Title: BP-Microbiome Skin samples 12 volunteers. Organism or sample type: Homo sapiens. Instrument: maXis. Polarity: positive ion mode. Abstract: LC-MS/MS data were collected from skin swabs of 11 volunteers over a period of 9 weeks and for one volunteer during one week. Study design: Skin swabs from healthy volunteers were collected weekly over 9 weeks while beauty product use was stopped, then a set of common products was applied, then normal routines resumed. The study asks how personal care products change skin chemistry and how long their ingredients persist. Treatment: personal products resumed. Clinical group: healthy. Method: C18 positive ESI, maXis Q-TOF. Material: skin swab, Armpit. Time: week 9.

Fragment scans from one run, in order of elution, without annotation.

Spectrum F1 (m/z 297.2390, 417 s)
123.119, 46%; 161.021, 56%; 161.074, 26%; 203.179, 34%; 236.142, 30%; 239.231, 34%; 245.224, 30%; 253.138, 27%; 255.919, 35%; 280.279, 5%; 297.235, 100%

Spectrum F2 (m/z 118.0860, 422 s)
101.061, 48%; 118.085, 100%

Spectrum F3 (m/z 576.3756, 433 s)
97.098, 27%; 107.073, 29%; 133.085, 56%; 158.058, 31%; 168.979, 22%; 177.111, 25%; 197.227, 32%; 221.138, 24%; 239.145, 23%; 272.204, 16%; 276.214, 19%; 283.179, 80%; 285.273, 27%; 360.920, 24%; 395.860, 29%; 397.344, 27%; 434.707, 20%; 435.374, 19%; 479.394, 93%; 480.397, 21%; 481.193, 21%; 483.852, 18%; 485.279, 21%; 493.290, 23%; 494.280, 25%; 496.129, 24%; 496.420, 100%; 497.426, 45%; 498.419, 17%; 499.424, 18%; 501.372, 23%; 505.216, 30%; 531.088, 32%; 549.054, 28%; 553.343, 27%; 573.328, 20%

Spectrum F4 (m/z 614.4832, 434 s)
177.110, 22%; 205.005, 16%; 209.012, 27%; 258.894, 14%; 272.266, 21%; 273.173, 30%; 329.273, 19%; 333.072, 10%; 333.191, 21%; 346.208, 26%; 357.157, 13%; 362.803, 15%; 369.353, 30%; 373.175, 18%; 381.792, 3%; 471.116, 16%; 471.146, 16%; 474.392, 27%; 484.928, 17%; 531.377, 19%; 535.320, 14%; 536.342, 20%; 543.998, 21%; 545.134, 10%; 546.978, 11%; 559.294, 18%; 565.407, 3%; 570.875, 7%; 597.459, 32%; 597.525, 17%; 598.451, 19%; 611.917, 24%; 612.330, 6%; 614.476, 100%

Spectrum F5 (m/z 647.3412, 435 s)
216.987, 6%; 217.048, 8%; 239.099, 7%; 251.051, 6%; 256.103, 3%; 266.109, 9%; 277.871, 8%; 286.244, 3%; 315.292, 7%; 330.905, 5%; 428.948, 8%; 441.217, 5%; 443.965, 3%; 450.899, 7%; 457.346, 6%; 464.401, 7%; 470.693, 3%; 476.759, 7%; 483.271, 3%; 524.421, 5%; 527.393, 17%; 533.207, 5%; 533.349, 6%; 533.900, 7%; 547.420, 3%; 566.244, 5%; 567.380, 6%; 589.259, 5%; 591.119, 7%; 632.359, 3%; 638.357, 3%; 639.111, 4%; 644.015, 6%; 645.292, 7%; 645.398, 7%; 647.343, 100%

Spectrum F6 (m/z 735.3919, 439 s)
137.102, 15%; 182.088, 12%; 216.923, 9%; 235.882, 10%; 252.885, 16%; 322.877, 13%; 325.737, 10%; 348.276, 9%; 378.335, 8%; 394.169, 10%; 399.189, 9%; 420.884, 12%; 433.216, 11%; 453.313, 12%; 466.030, 12%; 477.159, 11%; 504.140, 13%; 560.964, 10%; 572.411, 9%; 615.443, 10%; 616.464, 14%; 633.461, 10%; 634.455, 15%; 635.468, 11%; 636.476, 9%; 651.709, 10%; 655.503, 23%; 674.294, 13%; 675.301, 9%; 692.738, 10%; 705.004, 10%; 723.706, 9%; 731.551, 10%; 733.278, 9%; 733.477, 9%; 735.392, 100%

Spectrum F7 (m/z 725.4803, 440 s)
89.059, 29%; 131.074, 28%; 133.125, 43%; 134.090, 27%; 151.093, 27%; 159.971, 27%; 173.121, 31%; 177.114, 59%; 198.225, 33%; 217.089, 35%; 221.135, 28%; 265.163, 39%; 268.948, 25%; 278.900, 22%; 329.237, 23%; 373.333, 22%; 387.825, 23%; 389.891, 23%; 391.325, 22%; 397.143, 23%; 399.229, 22%; 415.243, 33%; 478.063, 24%; 505.328, 25%; 565.620, 27%; 604.329, 22%; 611.478, 26%; 612.537, 22%; 628.499, 100%; 628.626, 27%; 629.508, 48%; 630.511, 64%; 633.445, 22%; 678.829, 29%; 680.440, 28%; 708.286, 32%

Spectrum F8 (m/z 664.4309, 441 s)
133.084, 37%; 142.185, 41%; 177.112, 26%; 195.125, 28%; 204.084, 21%; 205.085, 31%; 221.138, 34%; 251.177, 20%; 266.872, 36%; 293.102, 28%; 308.139, 32%; 310.836, 23%; 313.262, 34%; 315.179, 31%; 323.268, 31%; 327.199, 22%; 329.309, 29%; 335.926, 22%; 337.103, 31%; 425.891, 45%; 466.168, 23%; 476.912, 23%; 495.337, 23%; 523.407, 25%; 528.750, 23%; 537.964, 27%; 567.432, 35%; 568.432, 22%; 574.777, 26%; 584.469, 100%; 584.646, 20%; 585.478, 57%; 585.839, 30%; 588.980, 21%; 609.785, 28%; 629.469, 31%

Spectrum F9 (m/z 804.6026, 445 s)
89.056, 17%; 115.073, 14%; 117.086, 17%; 131.076, 14%; 133.085, 37%; 135.073, 15%; 177.113, 32%; 179.131, 20%; 209.078, 15%; 226.955, 13%; 235.110, 15%; 239.154, 17%; 241.280, 12%; 257.244, 14%; 283.182, 14%; 285.280, 12%; 287.854, 17%; 311.187, 15%; 344.004, 14%; 367.186, 17%; 397.230, 19%; 418.754, 14%; 465.207, 22%; 553.063, 15%; 580.486, 20%; 586.970, 15%; 603.776, 14%; 676.396, 14%; 735.371, 19%; 757.018, 13%; 758.178, 16%; 787.587, 23%; 788.595, 16%; 788.638, 14%; 802.391, 17%; 804.605, 100%

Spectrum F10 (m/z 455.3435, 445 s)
113.132, 30%; 114.918, 4%; 123.965, 4%; 133.086, 28%; 151.091, 41%; 154.840, 21%; 175.107, 4%; 177.120, 37%; 216.905, 28%; 221.138, 49%; 252.167, 43%; 265.160, 44%; 295.254, 13%; 296.187, 38%; 340.719, 33%; 348.717, 37%; 349.222, 22%; 355.945, 14%; 386.229, 27%; 413.292, 31%; 420.220, 39%; 425.214, 25%; 438.312, 39%; 439.361, 25%; 443.722, 8%; 446.835, 100%; 447.827, 28%; 451.545, 23%; 453.228, 24%

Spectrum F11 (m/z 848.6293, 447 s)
133.082, 27%; 133.102, 49%; 177.122, 38%; 184.886, 29%; 185.958, 38%; 268.931, 35%; 279.195, 32%; 283.165, 21%; 288.003, 21%; 299.194, 30%; 299.216, 33%; 301.206, 28%; 311.189, 33%; 311.242, 32%; 333.249, 31%; 435.184, 32%; 471.198, 23%; 500.162, 24%; 515.261, 21%; 516.171, 29%; 516.254, 25%; 518.302, 37%; 518.384, 45%; 575.401, 18%; 598.060, 29%; 651.417, 25%; 760.215, 24%; 775.147, 19%; 780.303, 23%; 808.003, 27%; 831.590, 21%; 844.232, 34%; 845.573, 25%; 846.586, 20%; 846.625, 43%; 848.634, 100%

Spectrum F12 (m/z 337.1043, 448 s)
85.066, 56%; 130.067, 71%; 152.826, 39%; 153.995, 22%; 188.078, 36%; 318.196, 26%; 335.186, 34%; 337.102, 100%

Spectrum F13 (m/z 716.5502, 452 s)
111.118, 39%; 133.083, 30%; 134.090, 37%; 141.161, 35%; 177.117, 37%; 179.123, 32%; 219.121, 36%; 226.872, 21%; 228.897, 35%; 235.196, 23%; 254.842, 21%; 257.161, 16%; 340.991, 18%; 342.855, 29%; 357.849, 24%; 389.844, 28%; 413.329, 23%; 435.943, 46%; 438.962, 14%; 460.737, 17%; 485.165, 20%; 485.261, 29%; 490.095, 30%; 526.216, 22%; 562.797, 34%; 574.048, 40%; 586.464, 20%; 592.139, 17%; 602.825, 16%; 645.313, 23%; 646.252, 33%; 676.273, 20%; 697.209, 58%; 709.201, 29%; 715.005, 22%; 716.544, 100%

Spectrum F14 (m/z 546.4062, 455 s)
98.101, 11%; 101.093, 29%; 133.091, 29%; 134.830, 22%; 185.042, 21%; 239.151, 41%; 258.898, 27%; 282.844, 29%; 292.929, 28%; 304.798, 19%; 311.259, 18%; 327.972, 3%; 379.287, 19%; 401.265, 16%; 411.212, 28%; 412.210, 13%; 412.436, 3%; 433.688, 26%; 449.279, 29%; 449.380, 22%; 463.279, 20%; 466.412, 19%; 515.022, 16%; 541.048, 10%; 543.673, 9%; 543.821, 16%; 543.863, 17%; 544.262, 11%; 546.410, 100%

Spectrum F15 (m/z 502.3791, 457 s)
89.054, 8%; 140.074, 9%; 174.153, 10%; 175.093, 10%; 177.114, 11%; 178.110, 11%; 195.123, 18%; 223.884, 5%; 226.952, 7%; 269.065, 6%; 288.931, 6%; 297.896, 8%; 303.041, 6%; 319.890, 6%; 320.858, 8%; 326.983, 8%; 331.213, 9%; 342.806, 8%; 342.832, 6%; 360.218, 9%; 363.913, 9%; 368.295, 9%; 373.214, 9%; 379.285, 8%; 385.264, 6%; 396.426, 7%; 405.353, 25%; 405.405, 7%; 406.362, 10%; 406.955, 11%; 415.214, 9%; 425.148, 11%; 436.142, 10%; 441.297, 5%; 458.265, 8%; 502.376, 100%

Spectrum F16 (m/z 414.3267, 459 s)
80.946, 36%; 114.086, 22%; 118.848, 3%; 140.064, 20%; 184.886, 22%; 185.005, 28%; 189.096, 20%; 240.848, 25%; 297.228, 30%; 394.406, 26%; 410.694, 12%; 412.194, 19%; 412.339, 12%; 414.325, 100%

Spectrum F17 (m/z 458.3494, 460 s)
149.962, 16%; 234.090, 20%; 262.064, 13%; 270.188, 18%; 270.986, 9%; 277.948, 17%; 291.230, 12%; 318.920, 16%; 329.822, 15%; 340.771, 16%; 355.843, 11%; 357.431, 2%; 389.902, 2%; 401.301, 29%; 405.902, 13%; 439.245, 12%; 440.132, 10%; 441.309, 29%; 443.174, 14%; 458.348, 100%

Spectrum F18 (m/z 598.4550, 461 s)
133.084, 100%; 139.146, 44%; 146.123, 35%; 155.174, 38%; 162.910, 32%; 177.117, 31%; 178.984, 27%; 195.125, 38%; 205.101, 25%; 210.114, 31%; 215.125, 34%; 216.094, 37%; 217.178, 28%; 221.132, 34%; 222.921, 52%; 249.180, 34%; 300.303, 27%; 305.218, 38%; 306.887, 38%; 321.249, 28%; 325.270, 38%; 327.198, 37%; 333.939, 29%; 334.172, 43%; 411.205, 27%; 469.870, 27%; 484.731, 30%; 489.148, 29%; 515.386, 66%; 516.398, 27%; 526.065, 29%; 557.231, 27%; 562.900, 31%; 581.480, 36%; 582.456, 28%; 598.464, 93%

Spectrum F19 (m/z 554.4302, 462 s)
113.139, 33%; 133.088, 80%; 168.102, 41%; 186.948, 53%; 195.119, 32%; 211.251, 40%; 242.848, 27%; 280.832, 28%; 323.981, 4%; 328.202, 22%; 330.942, 32%; 372.826, 33%; 430.980, 4%; 434.002, 4%; 438.986, 20%; 469.202, 35%; 473.345, 38%; 476.260, 42%; 481.101, 27%; 526.868, 30%; 537.437, 27%; 537.839, 16%; 538.406, 39%; 539.458, 24%; 554.423, 100%

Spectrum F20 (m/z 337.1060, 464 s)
138.994, 4%; 186.042, 4%; 211.066, 41%; 223.860, 4%; 321.317, 24%; 335.183, 33%; 335.269, 38%; 337.105, 100%

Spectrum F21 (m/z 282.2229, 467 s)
97.102, 10%; 137.113, 1%; 142.940, 1%; 151.118, 1%; 157.117, 10%; 165.123, 6%; 180.899, 8%; 210.160, 10%; 211.132, 7%; 241.107, 9%; 244.847, 6%; 252.929, 7%; 282.222, 100%

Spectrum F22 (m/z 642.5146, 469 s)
89.062, 52%; 111.117, 22%; 133.085, 100%; 134.835, 30%; 177.112, 42%; 193.103, 24%; 199.026, 12%; 221.132, 17%; 279.940, 3%; 294.158, 25%; 344.823, 17%; 345.237, 22%; 365.238, 19%; 384.009, 13%; 391.313, 27%; 407.746, 10%; 415.251, 21%; 415.846, 9%; 416.252, 18%; 419.043, 13%; 419.291, 3%; 455.253, 19%; 456.246, 16%; 457.228, 22%; 494.713, 22%; 505.181, 7%; 505.395, 10%; 509.116, 23%; 598.454, 19%; 625.493, 47%; 626.488, 27%; 627.271, 6%; 627.500, 27%; 628.490, 18%; 639.408, 18%; 642.523, 88%

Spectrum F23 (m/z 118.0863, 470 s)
117.964, 17%; 118.086, 100%; 118.299, 16%

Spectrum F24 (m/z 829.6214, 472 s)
100.082, 41%; 101.096, 41%; 115.112, 100%; 116.112, 28%; 117.090, 34%; 173.152, 57%; 174.160, 28%; 178.110, 25%; 200.952, 25%; 231.191, 55%; 231.228, 26%; 249.210, 24%; 261.106, 31%; 289.237, 50%; 291.213, 25%; 298.747, 43%; 302.232, 25%; 308.261, 39%; 320.331, 25%; 321.143, 24%; 347.281, 33%; 348.276, 29%; 350.256, 28%; 405.325, 25%; 407.305, 24%; 456.085, 25%; 463.095, 23%; 522.084, 28%; 526.079, 35%; 574.072, 29%; 581.454, 26%; 599.418, 30%; 672.159, 25%; 732.460, 25%; 793.463, 24%; 829.628, 39%

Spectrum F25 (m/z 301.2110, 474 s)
160.915, 22%; 173.131, 41%; 189.044, 44%; 218.080, 43%; 240.237, 37%; 243.031, 23%; 254.877, 55%; 258.290, 60%; 279.890, 21%; 283.173, 46%; 283.329, 13%; 298.885, 11%; 299.143, 34%; 301.209, 100%

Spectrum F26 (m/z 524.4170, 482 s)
133.084, 64%; 154.102, 38%; 184.883, 32%; 203.201, 5%; 207.056, 36%; 218.116, 36%; 221.127, 23%; 240.851, 36%; 242.848, 25%; 250.176, 39%; 256.215, 32%; 258.255, 37%; 263.779, 14%; 274.891, 15%; 283.179, 31%; 288.921, 66%; 315.288, 22%; 322.777, 28%; 326.940, 27%; 373.326, 47%; 381.329, 29%; 383.309, 14%; 390.778, 68%; 434.367, 37%; 454.342, 14%; 455.156, 42%; 455.919, 39%; 456.268, 26%; 474.735, 34%; 479.391, 62%; 481.394, 31%; 482.035, 33%; 507.426, 69%; 509.419, 43%; 522.613, 26%; 524.418, 100%

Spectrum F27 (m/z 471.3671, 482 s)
89.056, 85%; 98.918, 18%; 149.133, 55%; 184.897, 14%; 286.914, 41%; 287.170, 52%; 302.806, 61%; 315.267, 39%; 347.849, 46%; 372.186, 70%; 375.339, 47%; 375.372, 54%; 375.745, 23%; 376.004, 17%; 381.323, 32%; 387.191, 43%; 422.820, 48%; 424.784, 49%; 424.813, 24%; 446.835, 68%; 452.344, 53%; 453.365, 100%; 460.848, 56%; 468.389, 34%; 469.382, 49%

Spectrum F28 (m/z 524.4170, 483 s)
89.058, 98%; 90.976, 41%; 110.146, 5%; 184.896, 41%; 188.144, 37%; 195.144, 41%; 204.783, 5%; 222.091, 37%; 252.164, 38%; 252.196, 5%; 283.183, 44%; 301.130, 24%; 327.217, 22%; 357.334, 18%; 378.823, 32%; 381.326, 46%; 385.181, 36%; 430.716, 38%; 431.691, 31%; 435.192, 32%; 441.377, 54%; 456.310, 32%; 468.002, 15%; 478.758, 32%; 479.405, 48%; 479.454, 36%; 482.266, 22%; 486.133, 30%; 497.405, 27%; 507.435, 16%; 509.456, 36%; 522.088, 37%; 524.417, 100%

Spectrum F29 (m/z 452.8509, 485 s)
90.062, 25%; 96.921, 17%; 101.097, 37%; 115.073, 26%; 115.115, 43%; 116.114, 19%; 117.090, 42%; 132.988, 28%; 173.151, 33%; 175.133, 100%; 177.090, 21%; 182.894, 22%; 191.160, 25%; 214.156, 21%; 231.195, 31%; 233.173, 50%; 239.145, 21%; 251.183, 16%; 276.114, 17%; 282.076, 21%; 291.211, 21%; 302.823, 13%; 319.055, 37%; 320.246, 22%; 320.829, 26%; 325.235, 26%; 330.696, 26%; 349.263, 19%; 350.840, 15%; 365.290, 16%; 371.246, 13%; 423.118, 17%; 424.308, 18%; 426.317, 25%; 429.278, 25%; 433.369, 24%

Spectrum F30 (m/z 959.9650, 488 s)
132.983, 90%; 242.898, 47%; 261.119, 86%; 268.824, 62%; 315.225, 97%; 325.052, 79%; 337.827, 64%; 398.792, 45%; 402.812, 100%; 408.919, 24%; 431.150, 86%; 544.689, 40%; 570.676, 48%; 581.176, 79%; 596.176, 55%; 610.959, 66%; 612.788, 31%; 629.020, 33%; 630.671, 45%; 647.319, 67%; 668.730, 71%; 716.563, 98%; 726.516, 62%; 733.019, 57%; 769.551, 72%; 822.506, 52%; 825.776, 76%; 844.758, 60%; 909.678, 78%; 910.641, 62%; 914.798, 52%; 918.451, 40%; 918.650, 45%; 935.866, 93%; 939.628, 43%; 957.844, 36%

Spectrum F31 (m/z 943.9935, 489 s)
80.950, 34%; 118.100, 33%; 140.067, 30%; 255.239, 35%; 311.197, 27%; 386.183, 43%; 424.907, 18%; 428.323, 20%; 429.299, 30%; 445.055, 37%; 458.870, 13%; 530.878, 19%; 533.157, 27%; 535.087, 19%; 540.407, 18%; 549.278, 22%; 581.392, 22%; 587.312, 22%; 619.440, 20%; 626.640, 21%; 632.066, 27%; 637.038, 32%; 650.977, 18%; 660.971, 24%; 666.061, 27%; 683.395, 39%; 717.628, 30%; 762.663, 24%; 774.484, 37%; 774.727, 20%; 794.164, 18%; 802.612, 18%; 806.107, 24%; 882.448, 25%; 883.659, 17%; 943.989, 100%

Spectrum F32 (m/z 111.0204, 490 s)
106.017, 100%

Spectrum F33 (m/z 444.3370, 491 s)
83.022, 45%; 88.975, 35%; 107.968, 45%; 117.089, 43%; 159.998, 28%; 175.133, 51%; 184.891, 24%; 204.979, 45%; 226.959, 47%; 233.188, 48%; 284.814, 100%; 294.899, 26%; 333.802, 29%; 341.153, 45%; 342.774, 32%; 361.676, 33%; 397.436, 17%; 441.310, 31%; 442.313, 28%; 442.359, 29%

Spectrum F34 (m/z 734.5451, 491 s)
115.113, 49%; 117.089, 100%; 134.821, 5%; 173.150, 38%; 216.923, 56%; 231.092, 30%; 260.137, 43%; 269.868, 29%; 289.154, 37%; 291.210, 47%; 291.936, 39%; 304.188, 68%; 315.755, 19%; 347.275, 23%; 368.090, 22%; 407.301, 44%; 430.931, 36%; 462.706, 31%; 463.784, 34%; 494.311, 56%; 517.145, 29%; 522.879, 26%; 558.734, 16%; 566.784, 26%; 640.157, 29%; 640.459, 28%; 667.102, 39%; 669.801, 14%; 675.368, 21%; 681.733, 44%; 683.420, 44%; 703.448, 33%

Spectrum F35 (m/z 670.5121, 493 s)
81.029, 20%; 117.056, 19%; 133.082, 18%; 145.128, 15%; 175.136, 21%; 205.104, 24%; 218.915, 17%; 221.136, 14%; 249.129, 18%; 273.189, 26%; 281.255, 18%; 284.887, 18%; 289.232, 17%; 307.818, 12%; 330.924, 13%; 332.825, 13%; 343.783, 12%; 355.000, 10%; 375.048, 13%; 376.204, 21%; 421.390, 15%; 434.848, 11%; 436.720, 13%; 453.088, 12%; 462.710, 14%; 504.698, 14%; 506.750, 13%; 526.686, 17%; 553.208, 14%; 576.823, 13%; 578.763, 15%; 622.040, 17%; 629.070, 16%; 653.496, 17%; 668.484, 12%; 670.514, 100%

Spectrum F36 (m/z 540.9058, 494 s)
81.030, 46%; 87.041, 39%; 99.078, 100%; 99.116, 45%; 115.077, 54%; 118.095, 44%; 157.124, 91%; 158.126, 54%; 172.115, 44%; 175.144, 39%; 184.891, 41%; 191.062, 40%; 200.952, 46%; 207.145, 46%; 215.114, 38%; 215.173, 44%; 226.872, 45%; 233.174, 62%; 235.153, 48%; 236.909, 62%; 262.203, 66%; 284.814, 40%; 299.250, 50%; 321.278, 38%; 331.228, 47%; 389.302, 48%; 442.329, 39%; 467.319, 54%; 471.863, 42%; 512.692, 42%; 527.649, 68%; 529.015, 62%; 532.684, 56%; 538.412, 54%; 538.448, 49%; 538.485, 39%

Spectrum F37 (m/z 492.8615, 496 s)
81.030, 40%; 115.075, 32%; 115.113, 100%; 117.090, 51%; 118.104, 44%; 138.907, 53%; 173.154, 86%; 173.176, 34%; 174.150, 35%; 175.130, 73%; 176.134, 30%; 185.132, 71%; 214.155, 63%; 231.194, 61%; 235.184, 32%; 242.860, 28%; 243.179, 34%; 249.209, 39%; 250.214, 32%; 251.184, 34%; 269.717, 49%; 270.217, 38%; 273.193, 38%; 289.232, 45%; 290.227, 39%; 291.219, 31%; 299.240, 32%; 304.871, 36%; 311.218, 34%; 320.830, 40%; 329.248, 32%; 348.287, 35%; 358.850, 35%; 359.264, 32%; 380.841, 41%; 422.366, 29%

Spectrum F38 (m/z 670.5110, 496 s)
117.053, 50%; 133.089, 44%; 175.109, 53%; 175.130, 20%; 205.104, 42%; 235.159, 39%; 260.965, 30%; 262.705, 37%; 280.206, 33%; 283.306, 36%; 288.833, 37%; 311.295, 37%; 327.821, 35%; 330.953, 36%; 336.936, 22%; 384.855, 32%; 388.781, 24%; 411.799, 33%; 422.865, 44%; 425.296, 30%; 450.747, 21%; 451.706, 27%; 480.295, 41%; 496.129, 32%; 500.687, 25%; 532.680, 25%; 543.173, 40%; 544.712, 36%; 573.443, 40%; 603.205, 28%; 612.631, 23%; 621.916, 30%; 651.595, 24%; 653.489, 32%; 667.575, 31%; 670.519, 100%

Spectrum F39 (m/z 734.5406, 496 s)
115.084, 26%; 115.111, 49%; 116.116, 39%; 117.090, 79%; 118.095, 33%; 140.070, 43%; 173.155, 31%; 175.134, 85%; 206.896, 26%; 231.192, 28%; 233.178, 47%; 238.927, 40%; 258.016, 54%; 285.045, 31%; 311.295, 47%; 326.998, 34%; 334.841, 43%; 340.778, 25%; 374.779, 26%; 378.807, 26%; 407.293, 100%; 412.012, 47%; 426.314, 30%; 440.729, 24%; 458.793, 28%; 484.789, 27%; 486.734, 25%; 488.890, 27%; 566.107, 35%; 582.504, 30%; 657.535, 32%; 664.983, 48%; 672.819, 41%; 690.909, 31%; 701.235, 42%; 732.842, 31%

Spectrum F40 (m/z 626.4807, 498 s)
89.058, 32%; 142.166, 38%; 168.135, 4%; 210.924, 4%; 226.872, 11%; 282.881, 34%; 283.178, 25%; 285.182, 27%; 288.833, 23%; 303.772, 22%; 318.863, 20%; 336.327, 21%; 346.827, 30%; 362.818, 19%; 380.957, 15%; 392.005, 4%; 405.846, 19%; 409.856, 32%; 420.884, 20%; 423.838, 23%; 424.980, 31%; 434.860, 23%; 454.782, 16%; 459.543, 13%; 488.758, 7%; 530.713, 25%; 534.493, 4%; 536.361, 25%; 577.740, 23%; 585.887, 4%; 586.411, 16%; 601.966, 18%; 603.044, 16%; 626.484, 100%
